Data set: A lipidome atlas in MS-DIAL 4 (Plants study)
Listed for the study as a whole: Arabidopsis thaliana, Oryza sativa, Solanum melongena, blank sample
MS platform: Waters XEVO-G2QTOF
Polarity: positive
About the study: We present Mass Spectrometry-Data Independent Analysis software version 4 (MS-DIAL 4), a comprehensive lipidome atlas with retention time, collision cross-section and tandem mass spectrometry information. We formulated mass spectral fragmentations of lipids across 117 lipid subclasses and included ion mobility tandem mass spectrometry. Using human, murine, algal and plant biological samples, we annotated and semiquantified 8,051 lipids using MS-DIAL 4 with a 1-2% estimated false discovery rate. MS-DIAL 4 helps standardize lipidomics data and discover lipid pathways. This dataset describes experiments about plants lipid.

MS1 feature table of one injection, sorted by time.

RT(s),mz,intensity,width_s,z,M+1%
3,420.337,3.8e2,2,-,-
3,171.132,3.3e2,2,-,-
3,118.090,5.2e2,2,-,-
3,171.135,3.4e2,2,-,-
4,141.960,3.2e2,2,-,-
4,258.114,3.0e2,2,-,-
5,187.131,2.9e2,4,-,-
6,198.156,2.8e2,1,-,-
6,199.002,2.8e2,2,-,-
6,139.047,3.1e2,2,-,-
6,391.280,6.4e2,3,1,35
6,199.173,8.6e2,1,-,-
7,151.095,4.5e2,2,-,-
7,391.283,5.8e2,3,-,-
7,141.090,4.2e2,2,-,-
7,143.109,3.8e2,2,-,-
7,156.109,3.1e2,2,-,-
7,225.194,3.0e2,2,-,-
8,139.042,3.8e2,1,-,-
8,144.989,3.4e2,3,-,-
8,188.961,8.8e2,3,-,-
8,144.980,7.2e2,3,-,-
8,146.982,3.1e2,4,-,-
9,190.956,1.3e3,5,-,-
9,111.091,4.2e2,3,-,-
9,279.160,3.2e2,4,-,-
9,251.182,2.8e2,2,-,-
9,392.289,3.0e2,2,-,-
10,234.056,4.4e2,4,-,-
10,172.955,3.5e2,2,-,-
10,182.985,8.8e2,3,-,-
10,188.954,8.2e2,2,-,-
10,391.288,6.0e2,2,-,-
10,199.168,4.4e2,2,-,-
11,157.097,2.8e2,2,-,-
11,190.966,4.2e2,2,-,-
12,182.988,8.7e2,2,-,-
12,199.172,3.3e2,3,-,-
12,128.109,4.3e2,2,-,-
12,172.959,3.0e2,2,-,-
13,129.103,6.9e2,2,-,-
13,216.031,2.9e2,2,-,-
13,187.125,3.0e2,1,-,-
13,205.084,3.2e2,2,-,-
14,203.112,1.7e3,5,-,-
14,151.035,4.8e2,6,-,-
15,170.068,1.7e3,5,-,-
15,165.053,1.5e3,6,-,-
15,251.092,1.4e3,3,-,-
15,358.090,1.3e3,5,-,-
15,300.198,1.1e3,5,-,-
15,225.075,7.9e2,9,-,-
15,381.081,7.1e2,5,-,-
15,205.071,3.9e2,8,-,-
15,192.141,3.6e2,11,-,-
16,195.124,2.1e3,5,-,-
16,209.151,1.5e3,10,-,-
16,449.111,1.5e3,10,-,-
16,151.096,1.3e3,9,-,-
16,189.099,1.1e3,6,-,-
16,186.046,1.1e3,5,-,-
16,167.014,9.7e2,7,-,-
16,135.102,9.3e2,10,-,-
16,140.001,7.6e2,4,-,-
16,611.171,6.7e2,10,-,-
16,441.777,5.3e2,11,-,-
16,172.064,3.5e2,8,-,-
16,119.085,2.9e2,11,-,-
19,631.270,2.5e3,8,-,-
19,191.143,1.5e3,8,-,-
19,268.104,1.5e3,6,-,-
19,204.120,1.2e3,7,-,-
19,209.116,9.3e2,8,-,-
19,130.048,5.2e2,11,-,-
19,116.074,5.2e2,11,-,-
19,163.129,4.8e2,10,-,-
19,171.102,4.5e2,7,-,-
19,404.233,4.3e2,12,-,-
19,193.127,3.5e2,10,-,-
19,123.082,2.8e2,13,-,-
21,677.319,2.8e3,9,-,-
21,197.118,2.6e3,8,-,-
21,207.067,2.3e3,9,-,-
21,237.153,7.5e2,7,-,-
21,155.107,7.0e2,8,-,-
21,229.145,5.0e2,10,-,-
21,167.109,4.4e2,11,-,-
21,258.171,3.7e2,10,-,-
23,226.181,1.3e3,8,-,-
23,244.193,7.6e2,7,-,-
23,125.099,6.6e2,6,-,-
23,163.137,5.0e2,7,-,-
23,273.164,2.9e2,11,-,-
24,130.065,2.7e3,9,1,16
24,204.106,7.1e2,12,-,-
24,617.266,4.4e2,11,-,-
25,233.154,6.8e2,5,-,-
25,156.084,3.7e2,5,-,-
25,239.167,3.4e2,8,-,-
26,160.075,2.8e3,7,-,-
